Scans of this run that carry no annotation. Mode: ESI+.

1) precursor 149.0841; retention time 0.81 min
mz | Relative intensity %
:-: | :-:
84.015 | 19.2
84.050 | 3.9
91.026 | 1.9
92.020 | 2.9
93.029 | 3.2
94.036 | 50.2
95.040 | 3.2
106.036 | 5.4
107.033 | 3.4
108.041 | 1.9
117.030 | 4.0
121.050 | 20.3
122.045 | 2.6
122.070 | 2.5
132.054 | 4.3
133.051 | 6.8
147.068 | 3.6
149.084 | 100.0

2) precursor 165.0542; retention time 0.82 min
mz | Relative intensity %
:-: | :-:
77.007 | 4.4
79.023 | 6.8
84.929 | 8.0
91.025 | 4.6
93.040 | 10.9
94.037 | 5.5
102.063 | 3.8
103.027 | 53.5
105.016 | 6.8
120.055 | 100.0
122.058 | 3.2
136.053 | 3.4
138.061 | 3.4
139.025 | 4.0
148.016 | 5.0
150.056 | 9.0

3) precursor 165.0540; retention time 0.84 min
mz | Relative intensity %
:-: | :-:
77.007 | 5.9
84.929 | 4.8
84.999 | 4.0
91.024 | 9.7
93.038 | 5.0
95.029 | 8.7
103.027 | 65.6
104.028 | 8.5
105.016 | 6.4
120.055 | 100.0
121.059 | 10.6
123.030 | 4.7
139.026 | 5.0
143.050 | 4.0
149.048 | 42.6
150.055 | 11.1
151.037 | 6.3
163.101 | 4.2

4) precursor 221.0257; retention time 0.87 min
mz | Relative intensity %
:-: | :-:
103.027 | 10.0
107.032 | 23.2
108.041 | 69.9
119.050 | 5.2
120.054 | 59.6
130.041 | 7.3
135.004 | 5.4
138.029 | 5.4
146.044 | 6.9
159.056 | 7.3
169.044 | 5.6
170.050 | 11.8
176.085 | 6.7
178.051 | 6.0
179.038 | 7.9
185.062 | 100.0
186.070 | 96.3
187.073 | 11.5

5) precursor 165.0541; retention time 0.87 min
mz | Relative intensity %
:-: | :-:
77.008 | 7.7
84.929 | 4.5
91.023 | 7.4
93.039 | 7.0
95.019 | 7.0
102.018 | 4.1
103.026 | 46.3
104.030 | 4.5
105.016 | 9.2
106.036 | 6.8
120.055 | 100.0
121.056 | 5.0
122.023 | 9.2
139.025 | 10.6
149.046 | 57.9
150.032 | 7.8
150.054 | 27.9
154.012 | 4.3

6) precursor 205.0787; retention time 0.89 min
mz | Relative intensity %
:-: | :-:
91.025 | 7.8
115.028 | 16.2
117.033 | 11.4
118.039 | 100.0
119.042 | 6.2
130.040 | 15.4
132.056 | 26.8
142.041 | 20.7
143.049 | 35.3
144.057 | 40.7
145.060 | 3.7
146.036 | 88.3
147.039 | 5.3
155.037 | 3.8
159.069 | 14.9
160.053 | 2.6
170.039 | 16.6
188.050 | 14.4

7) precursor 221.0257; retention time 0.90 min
mz | Relative intensity %
:-: | :-:
103.028 | 7.8
107.033 | 24.9
108.018 | 6.0
108.041 | 56.2
115.013 | 3.3
120.054 | 30.6
131.025 | 4.4
138.031 | 3.9
146.044 | 5.7
150.091 | 4.6
158.048 | 5.3
159.057 | 8.5
169.040 | 11.4
170.050 | 10.1
178.053 | 3.7
185.062 | 71.7
186.070 | 100.0
187.073 | 6.4

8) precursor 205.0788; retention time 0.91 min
mz | Relative intensity %
:-: | :-:
91.025 | 6.8
115.028 | 15.8
116.032 | 3.7
117.032 | 12.3
118.039 | 100.0
119.042 | 6.8
130.040 | 15.6
132.056 | 28.1
142.041 | 21.5
143.049 | 38.0
144.057 | 41.0
145.060 | 2.7
146.037 | 98.8
147.040 | 6.2
155.038 | 3.9
159.069 | 14.2
170.039 | 18.9
188.051 | 13.9

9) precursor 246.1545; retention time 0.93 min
mz | Relative intensity %
:-: | :-:
83.019 | 4.5
84.998 | 100.0
112.023 | 11.3
128.036 | 6.4
141.046 | 4.3
142.054 | 6.9
143.061 | 7.8
144.076 | 10.8
153.048 | 5.7
155.063 | 10.2
156.069 | 7.2
157.078 | 6.6
168.071 | 6.0
169.077 | 4.8
170.088 | 5.2
182.043 | 7.1
183.095 | 5.9
229.104 | 5.5

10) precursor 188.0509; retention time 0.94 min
mz | Relative intensity %
:-: | :-:
91.025 | 20.0
115.028 | 36.7
116.032 | 6.7
117.031 | 16.2
118.039 | 100.0
119.042 | 7.7
127.028 | 3.1
130.040 | 8.3
139.021 | 5.8
140.028 | 2.3
142.041 | 23.4
143.049 | 67.2
144.056 | 26.8
145.060 | 3.6
146.036 | 28.7
147.040 | 3.6
155.039 | 4.3
170.040 | 12.5

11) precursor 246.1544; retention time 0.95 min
mz | Relative intensity %
:-: | :-:
84.998 | 100.0
112.024 | 10.3
128.037 | 4.5
131.060 | 7.2
141.047 | 5.0
142.054 | 11.3
143.061 | 9.9
144.077 | 10.6
155.062 | 9.9
156.070 | 4.9
157.078 | 6.1
168.071 | 5.0
170.089 | 4.3
171.095 | 4.6
182.043 | 5.3
183.096 | 7.9
187.075 | 5.3
246.153 | 4.5

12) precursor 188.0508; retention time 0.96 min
mz | Relative intensity %
:-: | :-:
91.025 | 20.1
115.028 | 35.5
116.031 | 7.7
117.032 | 16.2
118.039 | 100.0
119.042 | 5.8
128.026 | 2.5
130.040 | 8.8
139.022 | 2.7
140.025 | 2.0
142.042 | 23.7
143.049 | 62.5
144.021 | 2.4
144.056 | 24.8
146.036 | 31.8
155.039 | 4.6
162.033 | 2.4
170.039 | 12.6

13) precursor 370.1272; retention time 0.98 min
mz | Relative intensity %
:-: | :-:
95.031 | 1.2
135.006 | 1.5
136.038 | 1.1
146.036 | 3.1
156.058 | 1.9
161.027 | 1.6
178.052 | 100.0
179.055 | 6.4
188.050 | 2.8
189.054 | 3.1
192.066 | 1.3
193.056 | 1.1
202.043 | 1.5
206.048 | 10.4
238.077 | 48.4
239.079 | 6.0
240.083 | 1.0
368.203 | 1.1

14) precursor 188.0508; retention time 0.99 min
mz | Relative intensity %
:-: | :-:
91.025 | 22.9
115.028 | 38.6
116.032 | 6.2
117.032 | 18.3
118.039 | 100.0
119.043 | 5.5
127.029 | 2.6
130.040 | 6.9
140.025 | 2.6
142.041 | 23.2
143.049 | 64.3
144.022 | 2.1
144.056 | 22.8
146.036 | 25.0
147.038 | 2.5
155.038 | 4.0
162.034 | 3.0
170.039 | 11.2

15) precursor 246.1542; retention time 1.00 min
mz | Relative intensity %
:-: | :-:
84.998 | 100.0
112.024 | 6.6
128.037 | 4.7
142.053 | 6.7
143.061 | 5.4
144.076 | 11.6
145.077 | 5.5
153.048 | 5.1
154.052 | 5.1
155.060 | 6.3
156.068 | 7.9
157.079 | 6.2
168.074 | 6.0
169.078 | 4.6
171.095 | 6.8
173.112 | 7.8
187.077 | 9.3
246.154 | 10.6

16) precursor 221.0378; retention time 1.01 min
mz | Relative intensity %
:-: | :-:
79.024 | 1.3
80.019 | 2.1
81.028 | 1.9
107.033 | 19.9
108.041 | 72.2
109.045 | 3.4
115.013 | 1.2
120.055 | 21.1
146.046 | 4.4
158.048 | 2.1
159.057 | 5.9
168.036 | 1.5
169.041 | 5.8
170.051 | 5.7
185.062 | 87.7
186.070 | 100.0
187.074 | 6.1
221.041 | 22.6

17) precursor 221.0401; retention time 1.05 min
mz | Relative intensity %
:-: | :-:
78.999 | 3.2
80.019 | 1.8
81.027 | 3.3
107.033 | 24.0
108.041 | 66.2
120.054 | 4.9
138.079 | 1.8
146.046 | 6.2
158.049 | 1.7
159.058 | 5.2
160.065 | 2.8
168.035 | 3.2
169.041 | 5.9
170.049 | 5.1
185.062 | 83.6
186.070 | 100.0
187.072 | 6.6
221.042 | 20.3

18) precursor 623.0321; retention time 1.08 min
mz | Relative intensity %
:-: | :-:
331.944 | 7.8
351.951 | 4.8
393.962 | 19.6
413.971 | 9.3
415.966 | 11.9
455.983 | 13.5
475.989 | 19.7
477.985 | 30.9
540.002 | 85.8
541.011 | 7.6
558.014 | 26.1
623.032 | 100.0

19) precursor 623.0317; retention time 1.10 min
mz | Relative intensity %
:-: | :-:
289.928 | 4.6
331.943 | 5.3
351.949 | 4.7
393.963 | 15.9
413.971 | 10.7
415.964 | 13.1
455.982 | 15.6
475.990 | 17.3
477.985 | 30.9
540.004 | 82.5
541.005 | 10.9
558.014 | 25.4
623.033 | 100.0

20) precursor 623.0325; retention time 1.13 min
mz | Relative intensity %
:-: | :-:
289.932 | 5.7
331.943 | 5.5
351.950 | 6.4
393.964 | 15.9
413.970 | 10.5
415.966 | 12.0
455.981 | 15.4
457.981 | 4.5
475.992 | 16.0
477.986 | 30.5
478.988 | 4.1
540.004 | 83.3
541.006 | 8.8
558.015 | 26.0
623.033 | 100.0

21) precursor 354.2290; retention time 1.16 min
mz | Relative intensity %
:-: | :-:
95.031 | 21.1
95.057 | 2.9
121.075 | 3.3
136.039 | 2.8
139.026 | 10.4
166.053 | 10.1
167.060 | 100.0
168.066 | 7.6
178.050 | 5.5
193.111 | 2.7
221.015 | 5.8
222.083 | 2.7
239.023 | 3.8
249.142 | 3.3
251.160 | 70.2
252.163 | 10.6
310.237 | 22.0
311.238 | 3.4

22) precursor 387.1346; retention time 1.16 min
mz | Relative intensity %
:-: | :-:
70.033 | 2.6
116.044 | 4.1
123.030 | 31.8
124.035 | 2.3
129.077 | 3.1
133.025 | 6.5
144.062 | 2.3
188.049 | 6.7
199.053 | 2.4
205.049 | 100.0
206.054 | 8.4
212.111 | 4.0
226.063 | 2.5
230.121 | 22.7
252.057 | 2.8
269.094 | 2.3
307.151 | 6.0
355.176 | 4.0

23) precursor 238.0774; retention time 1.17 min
mz | Relative intensity %
:-: | :-:
103.028 | 5.3
105.041 | 6.6
107.058 | 6.1
110.007 | 6.2
120.054 | 9.2
121.040 | 7.6
124.052 | 5.5
133.050 | 5.3
135.007 | 24.3
152.026 | 7.1
153.018 | 8.7
161.023 | 24.4
162.024 | 8.3
166.062 | 5.5
173.110 | 6.4
178.052 | 100.0
179.037 | 10.4
236.127 | 5.6

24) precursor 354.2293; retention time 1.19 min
mz | Relative intensity %
:-: | :-:
95.031 | 46.0
111.027 | 3.9
136.036 | 6.0
139.027 | 11.6
139.085 | 3.7
167.060 | 70.1
168.065 | 5.6
178.052 | 7.5
191.134 | 5.4
193.113 | 8.0
205.051 | 3.6
221.015 | 4.8
222.082 | 5.1
239.028 | 6.3
251.161 | 100.0
252.167 | 13.0
293.104 | 4.2
310.238 | 36.8

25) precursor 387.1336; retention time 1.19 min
mz | Relative intensity %
:-: | :-:
123.029 | 32.5
124.033 | 2.8
129.079 | 3.4
133.023 | 4.8
156.051 | 2.6
162.053 | 2.7
185.112 | 3.2
188.051 | 2.9
191.089 | 2.7
202.044 | 5.8
205.050 | 100.0
206.051 | 6.1
212.113 | 3.9
213.106 | 3.2
226.072 | 2.8
230.122 | 21.8
307.154 | 7.3
355.174 | 7.5

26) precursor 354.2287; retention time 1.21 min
mz | Relative intensity %
:-: | :-:
95.032 | 32.6
120.054 | 3.8
121.075 | 3.3
136.034 | 2.8
139.089 | 3.8
160.990 | 3.2
166.053 | 2.7
167.061 | 27.7
168.064 | 5.5
178.051 | 5.1
222.085 | 4.6
239.027 | 4.7
251.160 | 100.0
252.165 | 12.5
253.167 | 2.8
267.157 | 4.8
310.237 | 32.6
311.239 | 4.8

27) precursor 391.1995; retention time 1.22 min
mz | Relative intensity %
:-: | :-:
116.046 | 6.7
132.076 | 5.0
150.066 | 9.5
164.085 | 13.9
194.098 | 5.9
205.050 | 4.8
212.110 | 20.2
216.106 | 12.3
229.138 | 5.8
230.122 | 100.0
231.126 | 13.3
242.086 | 6.8
248.135 | 5.6
260.059 | 5.7
286.169 | 5.0
307.153 | 30.2
309.169 | 20.6
355.176 | 22.1

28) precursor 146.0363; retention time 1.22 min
mz | Relative intensity %
:-: | :-:
77.006 | 7.9
78.014 | 2.3
84.015 | 7.0
84.050 | 2.3
91.025 | 20.7
95.022 | 3.7
104.023 | 12.1
105.018 | 2.3
111.996 | 4.7
113.001 | 10.2
117.029 | 10.4
118.038 | 8.9
121.994 | 2.3
123.988 | 4.1
128.024 | 9.3
143.050 | 2.4
144.023 | 4.9
146.037 | 100.0

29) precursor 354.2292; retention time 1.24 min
mz | Relative intensity %
:-: | :-:
70.032 | 2.1
95.032 | 31.4
96.034 | 2.7
97.072 | 3.2
127.012 | 2.2
136.036 | 3.4
139.087 | 4.4
166.050 | 3.1
167.060 | 19.9
178.054 | 4.5
193.115 | 4.8
222.081 | 3.7
239.025 | 2.2
251.160 | 100.0
252.165 | 14.1
310.236 | 29.9
311.238 | 5.1
354.229 | 4.5

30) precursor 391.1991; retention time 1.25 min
mz | Relative intensity %
:-: | :-:
116.044 | 13.2
129.077 | 6.3
150.068 | 7.6
159.068 | 6.6
164.085 | 17.1
198.094 | 7.8
205.052 | 7.5
212.110 | 23.8
216.105 | 13.4
230.121 | 100.0
231.125 | 12.8
248.132 | 9.5
286.168 | 6.5
307.152 | 33.7
308.155 | 8.1
309.169 | 16.4
339.183 | 7.4
355.177 | 33.7

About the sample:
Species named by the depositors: Several mushrooms species
MS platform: impact HD
Sample: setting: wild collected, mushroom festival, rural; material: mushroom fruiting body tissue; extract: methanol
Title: Mount Pisgah Mushrooms 2019 Samples
